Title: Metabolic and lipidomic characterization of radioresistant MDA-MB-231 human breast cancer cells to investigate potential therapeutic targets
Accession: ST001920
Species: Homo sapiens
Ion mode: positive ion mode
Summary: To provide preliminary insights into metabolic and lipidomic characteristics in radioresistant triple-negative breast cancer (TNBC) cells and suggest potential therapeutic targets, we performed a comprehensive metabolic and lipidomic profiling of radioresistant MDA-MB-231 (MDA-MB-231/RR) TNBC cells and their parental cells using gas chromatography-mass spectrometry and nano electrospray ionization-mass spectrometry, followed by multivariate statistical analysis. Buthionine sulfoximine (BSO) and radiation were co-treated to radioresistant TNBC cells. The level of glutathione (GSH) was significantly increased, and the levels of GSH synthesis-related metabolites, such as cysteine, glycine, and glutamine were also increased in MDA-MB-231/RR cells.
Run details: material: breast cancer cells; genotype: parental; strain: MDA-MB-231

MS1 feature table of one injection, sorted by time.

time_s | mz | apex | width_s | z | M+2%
32 | 810.4 | 2.5e4 | 6 | - | -
32 | 834.1 | 2.1e4 | 5 | - | -
32 | 986.5 | 2.1e4 | 3 | - | -
32 | 578.0 | 1.7e4 | 1 | - | -
32 | 606.6 | 1.6e4 | 1 | - | -
32 | 609.9 | 3.1e4 | 8 | - | -
32 | 1009.3 | 2.8e4 | 8 | - | -
32 | 815.4 | 2.3e4 | 5 | - | -
32 | 824.5 | 2.1e4 | 6 | 1 | -
32 | 1073.3 | 1.8e4 | 2 | - | -
32 | 830.6 | 1.6e4 | 2 | - | -
32 | 789.4 | 3.0e4 | 3 | - | -
32 | 808.6 | 2.9e4 | 10 | - | -
32 | 1168.3 | 1.9e4 | 8 | 1 | -
32 | 773.5 | 1.8e4 | 2 | - | -
32 | 504.6 | 1.8e4 | 4 | - | -
32 | 1071.5 | 1.7e4 | 3 | 1 | -
32 | 1039.9 | 1.7e4 | 9 | - | -
32 | 616.3 | 1.7e4 | 15 | 1 | -
32 | 614.0 | 1.6e4 | 8 | - | -
33 | 776.9 | 1.6e4 | 1 | - | -
33 | 748.1 | 1.6e4 | 2 | - | -
33 | 480.7 | 1.6e4 | 2 | - | -
33 | 1036.2 | 2.3e4 | 4 | - | -
33 | 790.9 | 2.1e4 | 3 | - | -
33 | 595.0 | 3.2e4 | 1 | - | -
33 | 594.5 | 2.7e4 | 2 | - | -
33 | 747.5 | 2.1e4 | 11 | - | -
33 | 763.0 | 1.7e4 | 3 | - | -
33 | 600.9 | 1.6e4 | 4 | - | -
33 | 762.6 | 3.1e4 | 6 | - | -
33 | 608.1 | 2.9e4 | 5 | - | -
33 | 816.6 | 2.9e4 | 6 | - | -
33 | 1034.3 | 2.0e4 | 8 | - | -
33 | 794.4 | 1.9e4 | 7 | - | -
33 | 685.3 | 1.6e4 | 1 | - | -
33 | 798.6 | 2.6e4 | 4 | - | -
33 | 508.6 | 2.5e4 | 5 | - | -
33 | 832.6 | 2.3e4 | 9 | - | -
33 | 706.5 | 2.0e4 | 2 | - | -
33 | 640.4 | 1.9e4 | 2 | - | -
33 | 780.3 | 1.9e4 | 2 | 1 | -
33 | 831.9 | 1.8e4 | 4 | - | -
33 | 808.8 | 1.8e4 | 6 | - | -
33 | 808.0 | 1.7e4 | 3 | - | -
33 | 805.3 | 2.6e4 | 5 | 1 | -
33 | 839.4 | 2.5e4 | 1 | - | -
33 | 817.5 | 2.4e4 | 2 | - | -
33 | 585.2 | 2.3e4 | 9 | - | -
33 | 775.4 | 2.1e4 | 9 | - | -
33 | 591.8 | 1.8e4 | 3 | - | -
33 | 1097.3 | 1.6e4 | 1 | - | -
33 | 746.1 | 1.6e4 | 2 | - | -
33 | 1074.5 | 1.6e4 | 3 | - | -
33 | 578.6 | 3.2e4 | 10 | - | -
33 | 641.1 | 2.5e4 | 10 | 1 | -
33 | 748.4 | 2.4e4 | 15 | 1 | -
33 | 585.1 | 2.2e4 | 11 | - | -
33 | 563.5 | 1.9e4 | 1 | - | -
33 | 1008.6 | 1.8e4 | 3 | - | -
33 | 770.5 | 1.8e4 | 6 | - | -
33 | 1043.5 | 1.7e4 | 2 | - | -
33 | 630.9 | 1.6e4 | 4 | - | -
33 | 806.4 | 1.7e4 | 11 | - | -
33 | 606.3 | 1.7e4 | 4 | - | -
33 | 580.3 | 1.6e4 | 3 | - | -
33 | 628.4 | 1.6e4 | 2 | - | -
34 | 1034.9 | 1.9e4 | 9 | - | -
34 | 564.4 | 1.6e4 | 3 | - | -
34 | 985.3 | 1.6e4 | 11 | - | -
34 | 768.4 | 2.8e4 | 2 | 1 | -
34 | 733.2 | 2.7e4 | 2 | - | -
34 | 817.9 | 2.6e4 | 5 | - | -
34 | 531.9 | 2.4e4 | 2 | - | -
34 | 747.2 | 1.8e4 | 4 | - | -
34 | 684.1 | 1.7e4 | 3 | - | -
34 | 823.0 | 1.6e4 | 1 | - | -
34 | 719.3 | 2.0e4 | 7 | - | -
34 | 685.1 | 2.0e4 | 10 | - | -
34 | 808.3 | 1.6e4 | 1 | - | -
34 | 640.8 | 1.8e4 | 5 | - | -
34 | 607.4 | 1.7e4 | 3 | - | -
34 | 791.3 | 1.6e4 | 8 | - | -
34 | 1102.8 | 1.6e4 | 2 | - | -
34 | 608.5 | 3.1e4 | 6 | - | -
34 | 718.5 | 2.8e4 | 4 | 1 | -
34 | 1014.6 | 2.2e4 | 4 | - | -
34 | 895.0 | 2.1e4 | 3 | - | -
34 | 1038.6 | 1.8e4 | 4 | - | -
34 | 624.7 | 1.8e4 | 2 | - | -
34 | 704.5 | 2.2e4 | 3 | 1 | -
34 | 812.5 | 1.8e4 | 4 | - | -
34 | 594.5 | 3.0e4 | 1 | - | -
34 | 813.6 | 1.9e4 | 1 | - | -
34 | 626.4 | 1.9e4 | 8 | - | -
34 | 944.0 | 1.7e4 | 4 | - | -
34 | 686.2 | 1.6e4 | 5 | - | -
34 | 578.3 | 2.7e4 | 1 | - | -
34 | 798.6 | 2.2e4 | 4 | - | -
34 | 805.7 | 2.0e4 | 1 | - | -
34 | 590.7 | 1.8e4 | 5 | - | -
34 | 577.4 | 1.7e4 | 5 | - | -
34 | 622.3 | 1.6e4 | 4 | - | -
34 | 1071.9 | 1.6e4 | 5 | - | -
35 | 785.5 | 3.0e4 | 16 | - | -
35 | 759.1 | 2.6e4 | 6 | - | -
35 | 818.1 | 2.6e4 | 2 | - | -
35 | 684.0 | 1.9e4 | 9 | - | -
35 | 748.2 | 1.7e4 | 3 | - | -
35 | 676.2 | 1.7e4 | 2 | - | -
35 | 623.3 | 1.7e4 | 2 | - | -
35 | 576.3 | 2.5e4 | 8 | - | -
35 | 612.9 | 2.3e4 | 4 | - | -
35 | 612.2 | 2.2e4 | 6 | - | -
35 | 825.1 | 1.8e4 | 3 | - | -
35 | 1168.5 | 1.7e4 | 3 | - | -
35 | 624.8 | 2.3e4 | 2 | - | -
35 | 718.2 | 2.0e4 | 1 | - | -
35 | 1044.1 | 1.8e4 | 4 | - | -
35 | 792.2 | 1.7e4 | 2 | - | -
35 | 1035.5 | 1.7e4 | 7 | 1 | -
35 | 800.0 | 3.2e4 | 6 | - | -
35 | 1013.7 | 2.9e4 | 1 | - | -
35 | 821.5 | 2.2e4 | 5 | - | -
35 | 835.6 | 1.9e4 | 5 | - | -
35 | 692.4 | 1.7e4 | 2 | - | -
35 | 532.2 | 3.0e4 | 5 | - | -
35 | 508.7 | 2.3e4 | 2 | - | -
35 | 830.8 | 1.6e4 | 7 | - | -
35 | 626.9 | 2.3e4 | 7 | - | -
35 | 896.2 | 2.0e4 | 6 | - | -
35 | 616.9 | 1.9e4 | 11 | - | -
35 | 623.9 | 1.9e4 | 5 | - | -
35 | 831.7 | 1.9e4 | 2 | - | -
35 | 895.1 | 1.7e4 | 1 | - | -
35 | 790.8 | 1.6e4 | 2 | - | -
35 | 564.9 | 1.6e4 | 3 | - | -
35 | 960.4 | 1.7e4 | 4 | - | -
36 | 985.4 | 2.4e4 | 4 | - | -
36 | 835.1 | 2.2e4 | 6 | 1 | -
36 | 622.9 | 1.8e4 | 13 | - | -
36 | 1032.4 | 1.8e4 | 2 | - | -
36 | 622.5 | 1.7e4 | 4 | - | -
36 | 591.8 | 1.7e4 | 4 | - | -
36 | 768.6 | 2.4e4 | 6 | - | -
36 | 576.9 | 2.4e4 | 6 | - | -
36 | 607.3 | 1.8e4 | 15 | - | -
36 | 808.2 | 1.9e4 | 2 | - | -
36 | 805.7 | 1.8e4 | 3 | - | -
36 | 766.4 | 1.7e4 | 3 | - | -
36 | 1036.3 | 2.2e4 | 3 | - | -
36 | 1169.3 | 2.1e4 | 3 | - | -
36 | 789.9 | 1.8e4 | 2 | - | -
36 | 611.7 | 1.8e4 | 2 | - | -
36 | 627.8 | 1.7e4 | 8 | - | -
36 | 986.2 | 1.6e4 | 9 | - | -
36 | 806.5 | 1.8e4 | 15 | - | -
36 | 1009.0 | 2.9e4 | 4 | - | -
36 | 818.1 | 2.6e4 | 3 | - | -
36 | 823.4 | 1.9e4 | 13 | - | -
36 | 680.3 | 1.8e4 | 3 | - | -
36 | 813.6 | 1.8e4 | 5 | - | -
36 | 830.9 | 1.6e4 | 4 | - | -
36 | 744.5 | 1.6e4 | 9 | - | -
36 | 785.7 | 3.2e4 | 11 | - | -
36 | 563.1 | 2.7e4 | 8 | - | -
36 | 615.0 | 1.9e4 | 9 | - | -
36 | 1015.4 | 1.9e4 | 3 | - | -
36 | 808.3 | 1.6e4 | 1 | - | -
36 | 834.2 | 2.1e4 | 5 | - | -
36 | 832.8 | 2.0e4 | 8 | - | -
36 | 1043.1 | 1.9e4 | 6 | - | -
36 | 773.6 | 1.7e4 | 7 | - | -
36 | 705.3 | 1.6e4 | 7 | - | -
36 | 782.6 | 3.1e4 | 5 | 1 | -
36 | 823.0 | 2.4e4 | 3 | - | -
37 | 817.1 | 3.0e4 | 7 | - | -
37 | 782.5 | 2.8e4 | 6 | - | -
37 | 703.5 | 2.3e4 | 6 | - | -
37 | 1035.2 | 2.1e4 | 11 | - | -
37 | 896.0 | 1.7e4 | 5 | - | -
37 | 986.5 | 1.7e4 | 9 | - | -
37 | 1057.7 | 1.6e4 | 3 | 1 | -
37 | 640.3 | 1.6e4 | 4 | - | -
37 | 822.7 | 2.2e4 | 10 | - | -
37 | 794.5 | 1.9e4 | 9 | - | -
37 | 746.8 | 2.1e4 | 1 | 1 | -
37 | 596.9 | 1.8e4 | 10 | - | -
37 | 624.1 | 1.6e4 | 2 | - | -
37 | 611.5 | 2.8e4 | 8 | - | -
37 | 685.1 | 2.0e4 | 4 | 1 | -
37 | 744.6 | 1.8e4 | 3 | - | -
37 | 591.9 | 1.8e4 | 7 | - | -
37 | 724.5 | 1.8e4 | 2 | - | -
37 | 670.7 | 1.7e4 | 1 | - | -
37 | 894.9 | 1.7e4 | 1 | - | -
37 | 746.7 | 3.1e4 | 3 | - | -
37 | 796.6 | 2.4e4 | 8 | - | -
37 | 627.0 | 2.1e4 | 12 | - | -
37 | 612.6 | 2.0e4 | 4 | - | -
